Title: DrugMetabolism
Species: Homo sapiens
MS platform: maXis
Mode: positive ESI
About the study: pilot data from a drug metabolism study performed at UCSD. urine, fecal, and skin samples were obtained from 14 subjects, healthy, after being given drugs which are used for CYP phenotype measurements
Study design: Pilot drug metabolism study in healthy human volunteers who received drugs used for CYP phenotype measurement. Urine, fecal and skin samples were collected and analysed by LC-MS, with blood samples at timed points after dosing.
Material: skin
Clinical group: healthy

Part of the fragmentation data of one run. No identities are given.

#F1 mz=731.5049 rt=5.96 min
727.484 | 86
727.990 | 178
728.496 | 999
728.998 | 825
729.495 | 569
729.994 | 248
731.508 | 200

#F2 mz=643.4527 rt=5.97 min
85.094 | 47
89.057 | 90
117.087 | 43
133.085 | 116
141.160 | 67
177.113 | 83
229.218 | 71
273.251 | 54
503.297 | 51
640.077 | 56
640.405 | 68
641.435 | 999
641.937 | 716
643.453 | 871

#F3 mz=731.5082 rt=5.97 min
727.489 | 63
727.990 | 241
728.496 | 999
728.997 | 890
729.495 | 608
729.993 | 297
731.506 | 253

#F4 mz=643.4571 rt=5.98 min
85.097 | 76
89.055 | 58
133.084 | 95
141.161 | 46
177.113 | 80
273.243 | 43
415.244 | 42
641.435 | 999
641.935 | 579
643.454 | 681

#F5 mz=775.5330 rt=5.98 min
85.097 | 89
117.089 | 61
133.086 | 69
141.162 | 109
177.111 | 80
229.215 | 77
273.243 | 131
415.251 | 72
459.272 | 75
635.374 | 64
636.381 | 79
773.510 | 698
774.013 | 604
775.531 | 999

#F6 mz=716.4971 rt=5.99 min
117.089 | 590
157.102 | 408
175.131 | 393
185.115 | 400
186.124 | 706
215.143 | 502
244.166 | 503
273.187 | 404
389.253 | 357
447.291 | 328
713.473 | 999
713.977 | 721
714.481 | 705
714.981 | 566

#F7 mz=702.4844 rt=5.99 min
87.039 | 478
99.078 | 282
108.083 | 718
115.072 | 393
117.088 | 739
137.105 | 565
157.120 | 383
166.126 | 314
175.132 | 999
200.121 | 446
233.175 | 678
262.197 | 345
687.483 | 275
700.465 | 594

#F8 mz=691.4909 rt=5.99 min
87.040 | 660
89.056 | 255
99.076 | 358
108.082 | 339
115.070 | 218
117.088 | 542
137.104 | 487
157.118 | 267
175.130 | 522
233.175 | 526
291.220 | 212
687.481 | 298
688.488 | 999
689.505 | 614

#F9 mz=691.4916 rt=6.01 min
85.099 | 203
87.041 | 451
99.076 | 204
108.081 | 282
117.088 | 426
133.082 | 174
137.104 | 163
157.119 | 176
166.127 | 166
175.132 | 547
204.157 | 161
233.173 | 305
688.481 | 999
689.501 | 321

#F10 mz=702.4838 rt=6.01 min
87.040 | 710
108.083 | 348
115.073 | 381
117.088 | 696
133.083 | 358
137.102 | 348
175.130 | 649
200.120 | 999
204.156 | 307
229.141 | 582
233.175 | 824
262.197 | 303
687.481 | 582
700.468 | 671

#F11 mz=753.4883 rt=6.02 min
89.055 | 10
177.112 | 9
279.064 | 16
323.086 | 37
339.244 | 8
357.261 | 22
367.118 | 16
383.274 | 10
401.284 | 26
445.314 | 30
481.256 | 11
750.529 | 11
751.500 | 150
753.488 | 999

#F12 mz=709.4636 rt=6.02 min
108.082 | 32
117.087 | 34
137.105 | 25
157.120 | 22
175.132 | 70
177.112 | 16
233.175 | 60
262.200 | 27
323.088 | 24
357.259 | 55
365.137 | 47
401.287 | 62
707.473 | 328
709.462 | 999

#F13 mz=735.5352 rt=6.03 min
108.083 | 400
115.072 | 245
117.088 | 743
137.105 | 388
157.121 | 250
166.126 | 338
175.132 | 999
204.153 | 478
233.175 | 978
262.195 | 304
291.217 | 319
731.510 | 216
732.513 | 565
733.540 | 600

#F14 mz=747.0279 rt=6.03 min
117.087 | 999
157.101 | 376
175.132 | 589
186.124 | 804
215.144 | 890
233.175 | 518
244.166 | 802
273.187 | 899
389.250 | 427
447.292 | 788
505.334 | 466
563.375 | 508
621.417 | 406
731.496 | 495

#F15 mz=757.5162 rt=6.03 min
175.131 | 41
323.086 | 91
401.288 | 125
402.292 | 58
445.314 | 55
753.487 | 627
754.493 | 997
755.493 | 322
757.518 | 999

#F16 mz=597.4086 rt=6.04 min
85.098 | 93
89.055 | 155
133.086 | 83
141.163 | 37
169.026 | 44
177.111 | 68
221.137 | 46
229.218 | 41
515.395 | 63
594.365 | 63
594.604 | 66
595.384 | 39
595.456 | 96
597.410 | 999

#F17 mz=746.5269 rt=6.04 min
81.028 | 260
117.088 | 695
157.121 | 277
175.132 | 564
186.123 | 999
215.145 | 780
233.174 | 434
244.165 | 622
273.187 | 696
302.210 | 422
331.229 | 263
389.253 | 319
447.297 | 364
505.336 | 343

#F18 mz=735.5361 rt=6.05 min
99.077 | 268
108.083 | 674
115.072 | 321
117.088 | 775
137.105 | 423
157.121 | 264
166.127 | 453
175.131 | 966
195.148 | 247
204.153 | 486
233.175 | 999
262.196 | 332
291.219 | 551
732.511 | 200

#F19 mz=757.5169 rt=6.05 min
175.133 | 23
186.124 | 18
273.188 | 20
323.089 | 35
401.286 | 51
402.292 | 18
445.316 | 29
753.487 | 283
754.493 | 405
755.041 | 31
755.497 | 141
757.518 | 999

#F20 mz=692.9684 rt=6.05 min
87.041 | 65
89.054 | 65
108.082 | 82
117.088 | 52
133.082 | 104
137.101 | 45
147.100 | 54
175.128 | 85
689.515 | 432
689.987 | 45
690.518 | 336
690.999 | 47
691.463 | 68
692.969 | 999

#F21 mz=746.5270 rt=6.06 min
117.088 | 656
157.102 | 358
175.131 | 500
186.123 | 968
215.145 | 999
233.174 | 353
244.166 | 839
273.187 | 709
302.207 | 522
389.252 | 298
447.293 | 388
505.334 | 347
563.375 | 309
621.419 | 306

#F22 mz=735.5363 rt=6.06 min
99.077 | 234
108.082 | 512
115.073 | 337
117.088 | 884
137.105 | 570
157.122 | 411
166.126 | 404
175.132 | 851
195.147 | 235
204.153 | 390
233.174 | 999
262.196 | 370
291.216 | 360
732.506 | 164

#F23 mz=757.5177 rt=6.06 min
117.088 | 12
175.131 | 20
186.123 | 16
233.172 | 11
323.087 | 17
367.112 | 12
401.292 | 16
753.487 | 140
754.494 | 243
755.041 | 34
755.495 | 76
757.518 | 999

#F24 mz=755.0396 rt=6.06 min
401.287 | 64
753.488 | 999

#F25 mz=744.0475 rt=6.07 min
117.088 | 715
157.101 | 355
175.131 | 549
186.123 | 999
215.144 | 722
233.173 | 447
244.166 | 898
273.188 | 551
302.209 | 387
389.252 | 430
447.293 | 505
505.335 | 378
563.378 | 384
621.420 | 347

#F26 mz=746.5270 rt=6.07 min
99.077 | 265
117.088 | 615
157.102 | 285
175.132 | 491
186.123 | 999
215.144 | 888
233.175 | 324
244.166 | 656
273.187 | 760
302.208 | 442
331.227 | 287
389.252 | 305
447.296 | 362
505.338 | 376

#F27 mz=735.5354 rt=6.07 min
99.077 | 295
101.092 | 237
108.083 | 693
115.073 | 323
117.088 | 865
137.105 | 648
157.122 | 262
166.126 | 475
175.132 | 999
195.149 | 191
204.153 | 536
233.175 | 978
262.197 | 351
291.217 | 363

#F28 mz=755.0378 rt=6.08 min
323.084 | 57
401.290 | 50
753.488 | 999

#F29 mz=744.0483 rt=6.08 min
115.072 | 416
117.088 | 691
175.131 | 491
186.122 | 999
215.145 | 645
233.174 | 478
244.165 | 785
273.186 | 649
302.208 | 507
389.253 | 477
447.294 | 640
505.335 | 434
563.378 | 523
621.418 | 417

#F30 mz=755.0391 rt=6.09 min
401.289 | 57
753.488 | 999
755.034 | 46
